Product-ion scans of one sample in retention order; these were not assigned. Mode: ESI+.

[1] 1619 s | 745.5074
1. {283.2641, 28}
2. {309.2795, 28}
3. {708.9660, 12}
4. {745.5070, 1000}

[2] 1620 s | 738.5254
1. {85.9977, 350}
2. {129.9875, 1000}
3. {631.5261, 265}
4. {632.5270, 118}
5. {708.4628, 53}
6. {736.5006, 531}
7. {737.0034, 600}

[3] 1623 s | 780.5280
1. {745.5097, 52}
2. {746.0142, 46}
3. {780.5290, 1000}

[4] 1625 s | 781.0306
1. {309.2794, 31}
2. {781.0309, 1000}

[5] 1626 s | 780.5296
1. {129.9877, 28}
2. {197.9751, 19}
3. {309.2789, 58}
4. {605.5120, 27}
5. {778.0479, 20}
6. {780.5295, 1000}

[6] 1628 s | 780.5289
1. {129.9877, 20}
2. {309.2794, 50}
3. {605.5128, 34}
4. {778.0526, 13}
5. {780.5296, 1000}

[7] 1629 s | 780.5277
1. {129.9880, 23}
2. {197.9742, 12}
3. {265.9602, 11}
4. {309.2790, 40}
5. {310.2836, 13}
6. {605.5109, 15}
7. {606.5165, 11}
8. {780.5289, 1000}

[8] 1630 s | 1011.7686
1. {1011.7689, 1000}

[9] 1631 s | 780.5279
1. {129.9880, 21}
2. {197.9756, 10}
3. {265.9624, 10}
4. {309.2796, 39}
5. {310.2839, 19}
6. {605.5095, 14}
7. {780.5284, 1000}

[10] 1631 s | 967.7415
1. {780.5266, 51}
2. {967.7405, 1000}

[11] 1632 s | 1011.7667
1. {90.9771, 49}
2. {1011.7675, 1000}

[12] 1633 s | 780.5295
1. {129.9876, 18}
2. {265.9631, 14}
3. {309.2794, 41}
4. {310.2820, 18}
5. {605.5113, 13}
6. {778.5547, 10}
7. {780.5292, 1000}

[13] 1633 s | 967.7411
1. {780.5262, 30}
2. {781.0261, 36}
3. {967.7413, 1000}

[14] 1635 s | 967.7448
1. {780.5270, 34}
2. {781.0321, 22}
3. {967.7424, 1000}

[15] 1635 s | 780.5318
1. {90.9769, 10}
2. {129.9882, 27}
3. {265.9638, 20}
4. {304.9738, 14}
5. {309.2798, 41}
6. {780.5294, 1000}

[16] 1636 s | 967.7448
1. {129.9881, 17}
2. {780.5319, 21}
3. {781.0333, 18}
4. {967.7429, 1000}

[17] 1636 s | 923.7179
1. {90.9765, 44}
2. {923.7165, 1000}

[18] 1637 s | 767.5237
1. {90.9767, 30}
2. {226.9512, 46}
3. {362.9268, 38}
4. {767.5212, 1000}

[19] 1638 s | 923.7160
1. {923.7146, 1000}

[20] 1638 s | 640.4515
1. {605.4304, 43}
2. {640.4525, 1000}

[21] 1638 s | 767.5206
1. {90.9767, 47}
2. {226.9518, 39}
3. {309.2802, 30}
4. {362.9272, 39}
5. {767.5214, 1000}

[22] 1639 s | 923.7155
1. {923.7155, 1000}

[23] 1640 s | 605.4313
1. {85.9975, 33}
2. {90.9771, 75}
3. {129.9878, 96}
4. {226.9517, 150}
5. {265.9629, 293}
6. {266.9649, 22}
7. {401.9379, 29}
8. {605.4315, 1000}

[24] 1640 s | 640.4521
1. {265.9624, 23}
2. {605.4304, 31}
3. {605.9302, 38}
4. {640.4524, 1000}

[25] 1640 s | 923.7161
1. {129.9878, 30}
2. {226.9533, 17}
3. {265.9629, 18}
4. {304.9739, 16}
5. {923.7172, 1000}

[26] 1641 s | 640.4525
1. {90.9765, 17}
2. {226.9514, 15}
3. {265.9631, 14}
4. {605.4323, 33}
5. {605.9335, 25}
6. {606.4365, 11}
7. {640.4532, 1000}

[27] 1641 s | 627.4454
1. {90.9766, 12}
2. {226.9522, 17}
3. {592.4233, 7}
4. {627.4455, 1000}

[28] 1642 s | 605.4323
1. {90.9771, 19}
2. {158.9649, 11}
3. {226.9524, 21}
4. {265.9632, 22}
5. {605.4318, 1000}

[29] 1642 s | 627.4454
1. {80.9474, 16}
2. {90.9767, 64}
3. {158.9641, 30}
4. {216.9220, 21}
5. {218.9203, 17}
6. {226.9518, 127}
7. {288.9219, 13}
8. {352.8971, 18}
9. {354.8943, 11}
10. {362.9256, 12}
11. {420.8874, 13}
12. {592.4254, 13}
13. {627.4445, 1000}

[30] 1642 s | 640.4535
1. {90.9767, 103}
2. {158.9650, 35}
3. {226.9520, 127}
4. {242.9252, 52}
5. {362.9261, 33}
6. {430.9145, 34}
7. {605.4312, 118}
8. {605.9333, 91}
9. {606.4355, 38}
10. {640.4519, 1000}

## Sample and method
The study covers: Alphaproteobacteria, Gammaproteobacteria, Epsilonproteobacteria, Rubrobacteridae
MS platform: maXis
Material: bacterial cells
Method: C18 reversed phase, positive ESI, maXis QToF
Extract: acetone extract of biomass
Project: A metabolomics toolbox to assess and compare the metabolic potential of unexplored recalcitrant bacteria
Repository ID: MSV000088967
